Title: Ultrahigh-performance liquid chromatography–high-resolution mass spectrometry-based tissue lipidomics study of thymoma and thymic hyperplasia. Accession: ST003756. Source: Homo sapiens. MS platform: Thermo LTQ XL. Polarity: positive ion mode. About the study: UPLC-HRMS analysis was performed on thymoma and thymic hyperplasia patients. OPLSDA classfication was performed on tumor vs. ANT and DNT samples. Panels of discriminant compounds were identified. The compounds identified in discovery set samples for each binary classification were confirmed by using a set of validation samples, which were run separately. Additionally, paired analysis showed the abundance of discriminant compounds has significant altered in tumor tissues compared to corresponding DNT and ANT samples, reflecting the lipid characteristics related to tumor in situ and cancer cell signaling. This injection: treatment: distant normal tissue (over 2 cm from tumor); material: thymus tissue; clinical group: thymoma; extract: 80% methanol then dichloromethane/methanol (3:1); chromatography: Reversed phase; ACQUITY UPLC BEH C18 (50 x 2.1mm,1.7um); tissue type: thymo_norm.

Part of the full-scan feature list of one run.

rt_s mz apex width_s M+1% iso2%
231 268.299 4.1e3 20 - -
232 144.138 3.7e3 47 - -
233 145.169 5.1e4 116 - -
235 139.122 4.4e4 273 - -
235 143.154 2.0e4 121 - -
235 530.345 1.7e4 98 - -
235 114.091 1.6e4 271 - -
236 157.133 1.7e4 122 - -
236 113.070 4.6e3 46 - -
237 118.086 7.6e4 14 - -
237 187.126 5.1e3 38 - -
238 210.196 7.1e3 92 - -
238 102.130 4.6e3 9 - -
239 670.466 4.7e4 8 35 5
239 726.527 7.0e3 8 39 -
239 331.339 4.0e3 22 - -
240 429.404 7.4e4 62 15 -
242 358.367 2.4e4 153 - -
242 678.563 5.4e3 8 44 -
243 110.059 1.2e4 266 - -
244 798.562 1.4e4 16 38 -
245 492.459 4.8e3 10 - -
246 167.154 5.9e3 231 - -
246 774.561 5.0e3 19 39 -
248 893.756 2.1e4 7 59 19
250 469.363 1.4e4 8 26 -
250 464.408 1.1e4 9 22 -
250 915.738 8.1e3 9 68 25
250 196.806 5.3e3 9 - -
251 445.365 4.0e3 10 - -
251 273.493 3.8e3 45 - -
252 385.349 5.0e3 58 - -
252 502.314 4.2e3 15 36 -
253 196.809 5.6e3 27 - -
255 504.439 5.3e4 8 20 3
255 453.331 4.1e3 9 - -
261 802.594 1.5e4 9 40 -
262 622.480 6.1e3 11 51 -
263 512.518 1.2e4 6 39 -
263 650.511 9.9e3 9 46 -
